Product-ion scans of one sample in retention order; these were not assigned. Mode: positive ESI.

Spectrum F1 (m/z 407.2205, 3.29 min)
m/z        Abund
119.0480   9
136.0779   13
144.0961   9
187.1065   5
204.1115   10
227.1258   16
278.1158   5
370.1762   5
407.2202   100

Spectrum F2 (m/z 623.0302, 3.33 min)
m/z        Abund
195.0236   17
291.9406   16
311.9498   16
331.9529   39
333.9429   31
353.9508   17
393.9645   18
397.2040   31
413.9797   33
415.9813   23
455.9866   29
457.9809   26
477.9862   38
540.0031   67
558.0132   69
623.0306   100

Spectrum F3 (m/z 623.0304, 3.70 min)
m/z        Abund
167.9993   25
203.1006   30
248.9731   21
290.9258   33
307.1424   23
311.9567   35
329.9652   33
353.9534   44
373.9680   50
393.9694   25
413.9796   37
415.9756   20
455.9778   32
457.9742   21
475.9919   37
477.9872   62
540.0040   100
602.0347   20
623.0323   81

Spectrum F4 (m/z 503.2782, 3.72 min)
m/z        Abund
117.0751   5
119.0851   7
127.0593   7
144.1008   4
147.1180   5
148.0430   7
157.0496   5
161.1327   11
185.1306   9
203.1502   5
503.2775   100

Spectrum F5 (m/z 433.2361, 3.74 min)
m/z        Abund
123.1152   5
131.0860   5
133.0971   3
144.0997   9
151.1107   6
175.0863   9
231.1702   4
253.1446   6
304.1237   4
331.2153   4
433.2364   100

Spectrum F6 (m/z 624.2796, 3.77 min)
m/z        Abund
120.0832   8
132.1085   3
234.1252   9
247.1281   11
304.1454   5
317.0669   7
337.2648   5
359.1769   3
393.9776   11
413.9814   3
475.9870   4
525.2222   5
540.0040   9
558.0156   6
622.0274   100

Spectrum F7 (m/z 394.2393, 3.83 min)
m/z        Abund
120.0808   14
129.1035   15
130.1051   8
157.0966   18
181.1336   9
185.0896   15
203.1513   6
210.1594   14
223.1528   10
226.1559   20
228.1731   6
229.1548   100
230.1566   19
232.1464   7
254.1484   10
280.1729   8
295.1733   18
296.1772   9
307.2197   6
313.1847   17
315.1963   7
325.2189   8
328.2004   7
328.6917   24
350.7200   9
351.2250   8
376.2315   10
394.2383   51

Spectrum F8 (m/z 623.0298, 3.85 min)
m/z        Abund
274.9305   15
331.9604   20
336.9478   15
343.1584   24
411.9859   17
413.9727   23
455.9914   15
476.9985   42
477.9901   50
540.0032   78
558.0230   30
623.0320   100

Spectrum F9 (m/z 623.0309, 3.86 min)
m/z        Abund
267.9396   20
274.9307   17
287.9563   17
289.9387   29
309.1361   16
329.9502   17
343.1646   30
353.9774   17
393.9720   18
411.9864   39
413.9801   21
415.9712   25
455.9826   31
475.9943   26
477.9905   28
540.0037   28
558.0157   47
623.0282   100

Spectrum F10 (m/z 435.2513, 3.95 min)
m/z        Abund
130.0859   7
144.1014   16
162.1097   5
177.1113   5
180.1035   8
209.0880   4
255.1589   6
435.2506   100

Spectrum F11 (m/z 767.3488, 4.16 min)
m/z        Abund
343.1615   6
501.1786   8
502.1827   5
519.1974   100
520.1979   29
521.1948   5
626.2343   4
642.2610   5
643.2714   6
765.3228   14
767.3481   61

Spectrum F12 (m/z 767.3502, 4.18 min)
m/z        Abund
120.0812   4
501.1799   6
519.1960   100
520.2019   41
521.2021   12
642.2686   9
643.2751   6
644.2818   4
765.3214   4
767.3501   62

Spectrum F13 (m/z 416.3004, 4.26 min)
m/z        Abund
109.0996   6
121.1018   7
135.1127   8
144.1028   6
180.1018   7
191.1151   6
201.1614   8
234.1148   5
235.1212   7
237.1911   5
294.1393   47
295.1383   10
333.0682   6
416.3008   100

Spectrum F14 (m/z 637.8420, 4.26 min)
m/z        Abund
120.0801   13
132.1041   7
141.0657   5
183.1535   8
185.1655   17
186.0843   10
213.1602   7
226.1173   20
229.1540   100
230.1598   14
245.1273   6
258.1029   7
261.1597   6
295.1443   7
305.1616   6
318.1805   10
333.1556   12
341.2157   7
352.1663   6
355.1575   18
358.1964   7
435.2034   6
502.2144   5
545.3050   19
546.3094   12
583.3062   22
584.3085   11
585.3073   6

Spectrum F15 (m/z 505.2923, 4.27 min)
m/z        Abund
120.0809   2
121.0661   2
121.0981   2
130.0905   2
132.0154   2
144.1035   3
159.1207   2
163.1471   3
169.1030   4
171.1227   3
177.1666   4
205.1588   5
213.1284   3
284.1709   4
307.1893   5
383.1769   4
418.2507   3
505.2924   100

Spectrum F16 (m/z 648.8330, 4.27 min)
m/z        Abund
185.1651   4
219.1483   5
229.1550   16
230.1558   6
333.0625   100
334.0677   16
335.0609   6
336.0703   4
337.2682   8
341.1971   4
355.1647   3
507.2990   7
637.8322   5
648.8421   5

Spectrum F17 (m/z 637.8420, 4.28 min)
m/z        Abund
120.0805   9
181.1036   7
185.1640   13
198.1308   10
209.0940   8
210.0931   8
226.1202   5
229.1536   100
290.1554   9
303.1747   11
305.1609   8
333.0617   20
333.1529   8
341.2142   7
352.1567   5
355.1584   11
356.1593   12
358.1962   8
373.1797   9
518.2967   10
545.3075   28
546.3099   6
583.3066   22
583.3627   6
584.3095   9

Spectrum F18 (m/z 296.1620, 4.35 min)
m/z        Abund
96.0815    5
110.0597   23
124.0755   100
125.0830   49
126.0891   8
132.0814   5
135.1169   4
136.0740   9
137.0809   5
149.1340   6
163.1482   5
164.0689   23
165.0729   5
180.1022   12
211.1220   14
212.1292   5
247.2422   10
265.2514   14
266.1514   4
269.1275   5
271.1440   12
272.1443   5
283.1438   14
284.1491   5
285.1578   31
286.1615   7
287.1627   7
296.1608   62

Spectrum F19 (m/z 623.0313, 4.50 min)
m/z        Abund
175.1455   18
180.1150   24
204.9686   30
245.9367   24
287.9477   27
288.9312   39
289.9439   23
291.9341   29
307.1640   27
331.9479   25
351.9658   34
353.9555   20
393.9720   32
413.9716   36
415.9744   49
455.9861   29
475.9969   24
477.9969   55
540.0154   52
558.0171   27
623.0298   100

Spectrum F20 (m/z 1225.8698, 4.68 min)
m/z        Abund
337.2513   5
355.2639   99
356.2658   26
373.2742   100
374.2774   20
391.2832   15
392.2882   4
817.5841   67
818.5853   37
819.5880   10

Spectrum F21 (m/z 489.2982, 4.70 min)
m/z        Abund
144.1012   9
309.1988   9
392.2850   7
431.2863   11
465.2456   4
487.3043   5
489.2990   100

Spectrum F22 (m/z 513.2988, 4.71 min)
m/z        Abund
119.0829   8
123.1143   9
130.0849   13
144.1023   8
147.1167   18
162.1122   6
163.1478   9
183.0671   5
209.0867   5
227.1808   5
243.1484   7
300.2364   6
355.2622   8
413.2633   17
414.2720   6
513.2975   100

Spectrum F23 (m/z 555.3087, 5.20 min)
m/z        Abund
119.0857   6
144.1001   7
146.0554   4
242.1417   5
243.1469   4
274.1089   6
333.2041   9
334.2062   5
355.2643   10
357.2683   5
373.2778   5
555.3083   100

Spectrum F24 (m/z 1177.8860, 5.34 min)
m/z        Abund
339.2675   3
357.2795   100
358.2823   22
375.2895   13
376.2923   5
749.5703   5
750.5718   4
767.5820   5
768.5861   3
785.5923   6
786.5952   3

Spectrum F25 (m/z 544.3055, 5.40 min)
m/z        Abund
95.0842    3
144.0110   4
144.1012   4
162.1126   100
163.1164   14
280.1758   4
341.1890   4
383.1990   3
485.2338   5
486.2357   5
544.3051   28

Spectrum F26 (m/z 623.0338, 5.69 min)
m/z        Abund
204.9805   34
245.9418   35
299.2547   38
331.9582   67
349.9549   32
351.9628   65
371.9783   32
393.9699   45
415.9754   40
416.9565   41
455.9791   50
457.9799   42
477.9906   38
540.0061   100
558.0279   32
623.0333   85

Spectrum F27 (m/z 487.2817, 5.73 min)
m/z        Abund
162.1124   100
163.1145   12
240.1978   10
326.1771   5
428.2101   5
487.2843   23

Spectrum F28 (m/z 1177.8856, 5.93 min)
m/z        Abund
339.2704   3
357.2790   100
358.2831   24
359.2895   3
375.2926   9
376.2923   4
393.2958   4
785.5910   35
786.5946   16
787.5983   4

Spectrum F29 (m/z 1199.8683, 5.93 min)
m/z        Abund
357.2748   4
415.2822   100
416.2863   26
417.2829   6
433.2922   23
434.2942   6
435.2994   3
805.5274   3
807.5767   34
808.5755   23
808.6585   3
809.5664   6

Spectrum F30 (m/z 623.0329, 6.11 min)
m/z        Abund
165.0918   33
322.2697   42
331.9528   35
349.9612   36
393.9713   62
413.9835   50
455.9916   32
540.0012   94
558.0021   41
623.0302   100

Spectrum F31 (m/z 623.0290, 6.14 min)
m/z        Abund
125.9915   28
162.1129   29
163.1109   16
287.9446   15
289.9444   21
322.2700   100
323.2740   34
331.9598   26
349.9603   21
393.9650   31
413.9717   28
475.9910   31
477.9850   22
540.0052   62
623.0306   54

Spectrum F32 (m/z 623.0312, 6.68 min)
m/z        Abund
162.1085   44
329.9552   24
331.9553   34
393.9698   25
415.9764   30
539.9998   53
541.0166   27
558.0179   34
623.0256   100

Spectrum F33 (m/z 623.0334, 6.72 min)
m/z        Abund
162.1117   100
270.0009   29
290.0029   29
290.9244   56
393.9645   54
413.9811   57
455.9925   57
457.9779   33
475.9939   69
477.9858   48
540.0070   88
540.9959   38
558.0218   72
623.0323   54

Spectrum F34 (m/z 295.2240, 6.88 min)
m/z        Abund
109.1004   10
135.1140   8
149.1322   9
153.1259   6
177.1599   8
247.2389   11
256.2309   5
265.2547   8
279.2221   7
295.2236   100

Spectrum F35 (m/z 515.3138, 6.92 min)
m/z        Abund
104.1065   44
146.9840   19
240.0962   7
258.0529   8
313.2729   40
352.9738   8
459.2475   100
460.2490   14
515.3133   8

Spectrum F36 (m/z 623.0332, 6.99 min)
m/z        Abund
243.9332   13
245.9335   19
338.2692   13
393.9663   18
395.9742   19
443.2437   27
455.9796   34
475.9911   19
477.9839   40
540.0015   39
558.0218   25
623.0342   100

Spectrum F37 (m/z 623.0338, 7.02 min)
m/z        Abund
246.9808   31
269.9379   22
313.1536   35
314.1659   26
353.9484   22
393.9678   31
415.9702   25
455.2061   17
475.9923   33
477.9839   21
540.0022   51
558.0176   20
620.3618   17
623.0275   100

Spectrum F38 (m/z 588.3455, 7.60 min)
m/z        Abund
162.0891   3
180.1016   40
203.0802   6
259.1524   4
273.1587   6
299.1358   8
301.1541   100
302.1579   12
303.1686   34
304.1757   3
406.2115   3
466.2297   9
467.2378   4

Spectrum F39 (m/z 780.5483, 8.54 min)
m/z        Abund
146.9811   17
167.0363   5
184.0731   100
185.0740   7
263.2411   7
780.5524   12

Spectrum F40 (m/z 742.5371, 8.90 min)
m/z        Abund
146.9800   5
184.0728   3
306.2803   100
307.2825   24
308.2940   39
309.2999   7
313.2815   4
339.3085   3
740.5450   4

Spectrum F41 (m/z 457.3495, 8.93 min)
m/z        Abund
211.2041   26
212.2091   5
229.2188   21
230.2209   4
247.2265   14
335.3440   6
455.3961   4
457.3490   100

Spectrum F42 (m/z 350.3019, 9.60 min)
m/z        Abund
184.0691   6
350.3029   100

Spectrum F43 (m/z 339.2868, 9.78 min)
m/z        Abund
149.0705   3
337.2691   14
339.2874   100

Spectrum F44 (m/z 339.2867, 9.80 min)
m/z        Abund
296.1535   5
337.2694   18
339.2852   100

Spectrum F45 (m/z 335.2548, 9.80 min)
m/z        Abund
334.2425   4
335.2549   100

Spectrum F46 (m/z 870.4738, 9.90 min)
m/z        Abund
126.0531   15
138.0537   12
144.0632   10
168.0646   21
186.0753   36
204.0858   100
205.0882   12
206.0909   7
252.2672   6
264.2688   17
282.2780   10
350.1461   19
366.1385   24
512.1990   20
513.1992   7
518.4896   14
520.5037   8
526.4844   16
536.5019   25
537.5133   6
544.4901   18
545.4923   11
554.5116   6
860.6073   13
861.3259   8
861.5966   8
862.3378   6
868.5964   6

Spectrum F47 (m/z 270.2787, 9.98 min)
m/z        Abund
219.2156   3
270.2790   100

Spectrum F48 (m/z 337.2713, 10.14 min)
m/z        Abund
209.1867   11
335.2560   13
337.2707   100

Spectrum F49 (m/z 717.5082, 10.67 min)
m/z        Abund
117.0921   14
140.0654   5
175.1318   10
184.0735   100
233.1749   7
244.1667   5
302.2092   9
306.2769   37
308.2913   7
313.2724   10

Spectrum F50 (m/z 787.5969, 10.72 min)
m/z        Abund
184.0742   100
185.0764   13
186.0778   3
783.5733   10
784.5827   14
785.5881   8

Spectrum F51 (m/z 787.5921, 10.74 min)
m/z        Abund
124.9997   3
184.0736   100
185.0761   12
783.5718   12
784.5818   18
785.5867   11

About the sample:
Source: Homo sapiens
Acquired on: maXis
Study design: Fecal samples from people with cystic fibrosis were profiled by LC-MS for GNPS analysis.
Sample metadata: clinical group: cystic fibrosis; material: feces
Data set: CF Fecal study
